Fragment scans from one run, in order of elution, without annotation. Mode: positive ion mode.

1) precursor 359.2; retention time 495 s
62.3	4
105.1	3
126.9	4
220.9	8
227.0	8
299.1	4
320.9	4
333.1	4
357.2	15
359.2	100

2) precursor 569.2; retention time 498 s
135.1	5
153.0	5
171.0	5
207.9	13
227.0	6
272.0	6
362.9	14
522.8	6
551.4	7
569.2	100

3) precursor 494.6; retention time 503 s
205.2	7
227.0	16
263.1	7
288.9	15
356.9	9
363.9	8
409.1	8
492.3	10
494.5	9
494.6	100

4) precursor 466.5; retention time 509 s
227.0	11
335.7	12
358.2	11
373.3	9
386.8	10
408.5	11
411.7	10
464.4	9
466.3	9
466.5	100

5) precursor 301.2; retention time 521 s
107.1	8
110.1	6
140.8	6
160.1	6
240.2	11
257.2	23
258.2	26
259.3	11
276.3	6
301.2	100

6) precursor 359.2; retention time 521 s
116.2	8
151.1	8
188.1	13
204.9	9
245.2	10
295.2	11
331.1	11
332.2	15
357.1	14
359.2	100

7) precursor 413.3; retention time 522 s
177.6	4
301.2	100
302.2	11
315.2	5
333.2	4
373.2	9
390.2	5
411.3	8
411.3	9
413.3	42

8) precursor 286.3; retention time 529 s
173.6	5
181.2	4
196.0	4
202.1	4
243.2	4
249.2	4
265.3	6
284.3	53
286.2	5
286.3	100

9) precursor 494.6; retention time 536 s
159.0	6
227.0	16
288.9	14
372.4	5
381.3	8
447.5	6
450.2	5
459.3	5
485.7	6
494.6	100

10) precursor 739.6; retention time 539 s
108.9	7
227.0	11
311.1	7
381.2	7
381.3	100
382.3	38
383.2	7
436.8	7
737.4	9
737.5	8

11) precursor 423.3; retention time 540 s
109.0	6
190.0	5
227.0	6
227.2	6
265.3	6
288.9	13
379.1	6
421.4	6
423.3	100
423.4	6

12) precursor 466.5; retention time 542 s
168.1	6
270.3	6
283.2	5
292.3	5
340.0	5
351.9	6
412.8	5
464.5	6
466.3	9
466.5	100

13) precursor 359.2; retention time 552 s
159.0	10
220.9	18
227.0	10
234.1	7
288.9	9
327.2	7
341.3	12
347.5	7
357.1	7
359.2	100

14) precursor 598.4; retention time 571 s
226.9	6
227.0	16
308.9	7
324.9	7
360.2	6
362.9	6
430.9	8
595.9	6
596.4	13
598.4	100

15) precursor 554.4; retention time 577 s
216.9	7
234.0	7
269.2	7
288.9	11
298.7	8
345.2	9
552.5	10
552.6	7
554.4	100
554.6	7

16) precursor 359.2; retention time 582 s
159.0	6
226.9	13
227.2	4
243.6	5
267.3	4
288.9	4
291.9	4
304.3	4
359.0	4
359.2	100

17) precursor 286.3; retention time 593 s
76.3	8
200.2	10
220.9	11
243.9	10
268.3	11
268.3	7
274.7	9
284.3	40
284.3	11
286.3	100

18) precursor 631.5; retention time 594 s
159.0	16
226.9	39
313.3	10
362.9	45
430.9	21
498.9	10
613.4	11
629.5	10
631.3	12
631.5	100

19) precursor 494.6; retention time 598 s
226.9	10
278.1	3
288.9	3
362.9	5
394.3	3
490.6	3
492.3	3
492.5	5
494.5	4
494.6	100

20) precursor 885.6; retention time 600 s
161.2	9
294.9	12
413.3	47
414.3	29
494.6	44
495.3	100
495.6	24
496.3	63
497.3	12
536.3	12

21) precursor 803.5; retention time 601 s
159.0	7
180.6	6
227.0	15
301.1	6
410.5	11
413.3	100
414.3	15
415.3	6
697.8	6
715.6	6

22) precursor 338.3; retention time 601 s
107.1	12
125.1	11
127.1	11
149.1	19
251.2	12
254.3	15
303.3	21
321.3	27
322.3	20
338.3	100

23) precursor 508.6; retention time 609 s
227.0	9
253.3	6
271.8	9
306.9	11
317.0	6
374.9	6
391.5	8
483.2	7
506.5	6
508.6	100

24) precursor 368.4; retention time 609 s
76.0	8
133.0	6
235.1	7
252.9	5
312.2	6
324.3	5
365.7	8
366.2	7
368.0	6
368.4	100

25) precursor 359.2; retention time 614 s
47.3	7
104.7	7
159.0	23
220.9	7
305.8	6
316.2	7
337.3	8
356.3	6
359.1	7
359.2	100

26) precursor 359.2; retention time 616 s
91.0	5
159.0	7
200.6	5
227.0	15
263.1	4
288.9	6
302.3	4
338.3	5
359.2	100
359.3	4

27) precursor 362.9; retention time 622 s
80.7	9
159.0	51
226.9	10
226.9	100
229.0	11
360.2	48
360.3	10
360.4	10
361.2	27
363.2	10

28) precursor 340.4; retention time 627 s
125.1	6
172.3	5
209.7	5
221.1	5
221.2	6
263.2	6
303.3	5
313.8	5
338.3	17
340.4	100

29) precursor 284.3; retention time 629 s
63.2	3
79.8	3
123.1	3
152.6	3
172.1	3
247.1	3
267.3	3
282.2	2
284.3	100
284.3	5

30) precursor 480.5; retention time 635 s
91.7	6
145.8	6
184.9	6
227.0	7
261.1	7
302.8	8
352.8	6
360.1	6
441.3	21
480.5	100

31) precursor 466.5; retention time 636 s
214.3	5
226.9	15
232.9	5
242.3	4
261.1	4
270.3	5
352.8	4
436.2	5
466.5	100
466.7	5

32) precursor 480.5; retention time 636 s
174.9	6
226.9	6
256.3	6
362.9	6
407.3	6
412.8	6
441.3	9
451.8	6
480.3	9
480.5	100

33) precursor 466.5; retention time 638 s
159.0	9
270.3	6
319.9	6
320.9	6
370.1	6
432.4	6
438.8	7
463.2	5
466.5	100
466.7	6

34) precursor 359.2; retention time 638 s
91.0	6
106.1	7
131.0	4
159.0	8
199.1	4
227.0	12
282.2	5
316.2	4
357.2	7
359.2	100

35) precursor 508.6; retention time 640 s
192.1	3
226.9	5
301.8	4
306.9	7
308.9	5
441.3	5
448.5	4
506.6	4
508.4	4
508.6	100

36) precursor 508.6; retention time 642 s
152.6	5
226.9	13
306.9	4
363.6	4
371.2	4
471.8	4
476.3	4
505.8	4
506.6	6
508.6	100

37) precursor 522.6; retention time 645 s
159.0	4
184.9	6
223.1	4
320.9	5
321.9	4
388.9	5
456.8	5
481.3	5
520.6	6
522.6	100

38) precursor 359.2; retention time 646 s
104.1	3
138.5	3
159.0	14
207.3	4
227.0	16
332.4	3
341.2	4
357.1	5
359.1	3
359.2	100

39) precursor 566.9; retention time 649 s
159.0	39
166.1	9
227.0	88
294.9	43
310.6	10
362.9	100
363.9	15
430.9	76
431.9	12
501.0	12

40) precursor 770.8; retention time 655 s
159.0	28
227.0	100
228.0	12
294.9	15
430.9	29
498.9	30
499.9	13
566.9	15
634.9	28
767.4	23

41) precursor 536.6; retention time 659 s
284.3	12
285.3	4
318.8	4
444.4	5
471.8	6
489.8	6
490.8	5
533.4	4
533.8	4
536.6	100

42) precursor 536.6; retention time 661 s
227.0	9
228.2	6
284.3	13
400.8	5
450.8	5
454.6	5
489.8	6
533.3	7
536.4	6
536.6	100

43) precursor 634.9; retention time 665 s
159.0	44
227.0	88
228.0	13
294.9	32
362.9	100
363.9	21
430.9	91
631.1	14
631.4	12
633.1	12

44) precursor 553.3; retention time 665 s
159.0	8
233.1	8
298.1	8
385.2	11
441.2	23
442.2	16
497.3	100
498.3	34
499.3	18
553.4	11

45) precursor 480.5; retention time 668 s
226.3	5
228.2	9
228.3	7
242.9	6
256.3	9
270.3	5
294.0	5
310.8	7
465.5	6
480.5	100

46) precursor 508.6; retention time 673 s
98.8	7
266.1	8
268.7	7
270.3	7
270.4	7
276.2	10
340.3	9
505.5	10
508.6	100
508.7	7

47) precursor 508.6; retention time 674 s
109.1	6
254.3	6
256.3	6
256.3	6
282.3	6
306.9	6
397.8	6
453.4	6
469.3	6
508.6	100

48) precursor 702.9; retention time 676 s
159.0	30
227.0	58
228.0	9
253.8	10
294.9	14
362.9	32
430.9	100
498.9	19
566.9	30
567.9	9

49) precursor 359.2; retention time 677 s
85.4	3
91.0	3
159.0	18
226.9	15
289.6	3
319.2	3
357.1	4
357.3	4
359.2	4
359.2	100

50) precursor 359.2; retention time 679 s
87.7	4
106.5	4
159.0	18
227.0	10
228.5	4
269.3	4
294.0	6
348.3	6
357.1	5
359.2	100

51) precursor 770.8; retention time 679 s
159.0	12
227.0	100
294.9	9
356.0	8
362.9	23
430.9	16
498.9	43
566.9	20
568.9	9
634.9	11

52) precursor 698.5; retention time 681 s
89.6	10
159.0	22
227.0	100
311.3	13
362.9	21
366.9	11
386.9	10
430.9	47
566.9	20
698.5	44

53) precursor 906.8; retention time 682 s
159.0	23
227.0	100
362.9	24
430.9	33
498.9	19
538.3	23
634.9	38
636.9	14
770.9	16
903.6	23

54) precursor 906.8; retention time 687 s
227.0	85
362.9	67
430.9	55
498.9	26
625.3	27
634.9	69
702.9	68
770.8	43
903.6	100
904.6	63

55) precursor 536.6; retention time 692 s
256.3	10
284.3	7
363.8	10
404.9	6
444.4	7
526.9	6
533.8	11
534.6	10
536.4	7
536.6	100

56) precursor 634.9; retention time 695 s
159.0	47
162.0	10
184.0	9
227.0	100
294.9	9
362.9	58
430.9	41
498.9	17
566.9	11
631.5	11

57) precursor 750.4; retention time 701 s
227.0	17
362.9	11
685.4	100
686.4	27
687.4	18
709.4	47
710.4	17
711.4	30
746.8	12
750.5	11

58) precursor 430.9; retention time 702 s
63.8	6
130.3	6
159.0	26
227.0	100
228.0	9
236.5	6
362.9	11
429.3	7
429.3	14
431.1	6

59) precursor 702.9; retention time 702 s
159.0	56
227.0	100
228.0	15
362.9	45
430.9	68
495.3	17
498.9	16
551.3	18
566.9	19
663.5	24

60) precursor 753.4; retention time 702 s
215.7	15
227.0	16
430.9	9
685.4	100
686.4	54
687.4	12
709.4	21
710.4	14
712.4	17
753.4	14

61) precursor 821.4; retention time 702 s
160.1	11
227.0	13
228.0	13
293.5	10
362.9	10
685.4	100
686.4	31
687.4	11
687.5	14
821.6	13

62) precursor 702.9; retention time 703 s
159.0	24
227.0	82
362.9	39
430.9	100
498.9	39
566.9	23
607.4	8
634.9	14
663.5	14
703.0	8

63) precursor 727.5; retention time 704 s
685.4	100
686.4	48
687.4	12
688.4	2

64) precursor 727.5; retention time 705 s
685.4	100
686.4	49
687.4	11
688.4	3
727.5	3

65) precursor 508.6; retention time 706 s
200.1	7
227.0	11
234.9	7
353.6	7
371.2	10
496.2	7
505.3	8
505.8	7
506.5	10
508.6	100

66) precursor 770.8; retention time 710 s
76.8	9
159.0	22
227.0	100
254.9	8
362.9	15
430.9	45
498.9	36
566.9	32
634.9	14
770.8	10

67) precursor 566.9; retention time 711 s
159.0	30
188.1	8
226.8	9
227.0	100
287.0	9
294.9	25
362.9	75
430.9	43
566.6	10
566.6	14

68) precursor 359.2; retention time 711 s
47.8	9
91.0	7
131.7	8
133.1	7
159.0	16
159.2	8
227.0	11
285.3	7
317.5	7
359.2	100

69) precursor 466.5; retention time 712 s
159.0	4
217.2	3
226.9	7
227.9	3
330.3	4
352.8	4
464.5	9
466.3	6
466.5	5
466.5	100

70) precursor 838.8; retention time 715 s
159.0	30
227.0	100
294.9	14
362.9	17
430.9	30
498.9	20
566.9	80
702.9	35
770.9	21
838.8	14

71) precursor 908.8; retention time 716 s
227.0	24
430.9	27
540.3	13
609.3	17
625.3	17
626.3	36
627.3	20
904.6	100
905.6	86
906.6	23

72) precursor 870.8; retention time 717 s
159.0	24
179.3	15
227.0	100
362.9	31
430.9	36
489.8	14
498.9	15
566.9	22
634.9	33
702.9	20

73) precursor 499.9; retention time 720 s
89.7	7
159.0	10
226.9	100
228.0	17
294.9	12
362.9	21
492.3	7
496.6	20
497.3	14
497.6	6

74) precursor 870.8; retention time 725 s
159.0	19
227.0	100
362.9	19
420.9	11
430.9	39
498.9	20
588.3	11
634.9	18
702.9	18
867.6	12

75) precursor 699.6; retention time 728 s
159.0	24
227.0	84
311.3	15
362.9	29
363.9	13
415.3	19
430.9	100
498.9	13
566.9	13
699.6	26

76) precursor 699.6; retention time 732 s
159.0	42
195.5	10
227.0	78
294.9	10
362.9	29
430.9	100
498.9	19
566.9	13
699.5	12
699.6	16

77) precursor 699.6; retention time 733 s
159.0	35
159.0	9
227.0	68
362.9	45
415.3	18
430.9	100
498.9	14
566.9	18
634.9	26
699.6	28

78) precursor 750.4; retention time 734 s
159.0	21
227.0	26
362.9	12
709.4	100
710.4	29
711.4	38
712.2	11
713.4	10
746.9	16
747.8	10

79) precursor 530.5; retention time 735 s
88.0	2
159.0	6
226.9	26
227.3	3
362.9	5
430.9	3
528.5	3
530.4	2
530.5	100
530.6	2

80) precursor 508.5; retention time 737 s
130.1	3
199.7	3
227.0	4
233.9	2
256.3	6
270.3	3
284.3	5
285.3	3
506.5	2
508.5	100

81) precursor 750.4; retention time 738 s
487.2	3
693.4	8
695.4	5
709.4	100
710.4	46
711.4	65
712.4	24
713.4	4
747.8	3
750.4	4

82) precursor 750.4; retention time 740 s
227.0	2
693.3	3
709.4	100
710.4	42
711.4	50
712.4	23
713.4	6

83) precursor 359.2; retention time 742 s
57.4	5
108.0	5
159.0	7
227.0	11
270.5	5
295.2	5
304.2	5
328.3	4
349.3	4
359.2	100

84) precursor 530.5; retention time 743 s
104.5	5
159.0	5
160.0	6
227.0	28
459.0	5
488.5	5
528.5	5
528.5	10
530.4	11
530.5	100

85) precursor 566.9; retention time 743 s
159.0	55
227.0	100
294.9	16
362.9	74
363.9	13
364.9	15
430.9	41
431.9	16
498.9	12
566.6	12

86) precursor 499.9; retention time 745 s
159.0	30
226.7	6
227.0	100
294.9	6
362.9	24
430.9	11
452.5	9
496.6	26
497.3	9
497.6	20

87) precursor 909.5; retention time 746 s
227.0	41
537.2	47
538.2	23
555.2	34
581.2	40
587.3	27
613.2	33
631.3	74
632.3	35
909.6	100

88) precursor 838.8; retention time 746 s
159.0	21
227.0	100
294.9	13
362.9	5
430.9	15
566.9	26
567.9	7
634.9	10
702.9	22
703.9	6

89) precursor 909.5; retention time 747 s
227.0	14
537.2	35
538.2	12
555.2	16
581.2	19
587.3	13
613.2	21
631.3	31
632.3	19
909.6	100

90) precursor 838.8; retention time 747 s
159.0	10
227.0	100
294.9	12
362.9	23
430.9	32
498.9	14
566.9	31
635.9	14
702.9	43
770.9	12

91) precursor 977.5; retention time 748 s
227.0	100
362.9	46
430.9	26
466.5	29
467.5	26
537.2	20
631.2	25
634.9	20
702.9	21
838.8	23

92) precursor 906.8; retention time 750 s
227.0	36
537.2	80
538.2	26
555.2	62
556.2	19
581.2	39
587.3	37
613.2	28
631.3	100
632.3	36

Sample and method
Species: Cyanobacteria
Mass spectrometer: maXis
Preparation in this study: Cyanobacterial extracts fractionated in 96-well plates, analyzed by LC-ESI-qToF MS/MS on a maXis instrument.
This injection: method: LC-ESI-qToF MS/MS, maXis
Data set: Cyanobacteria
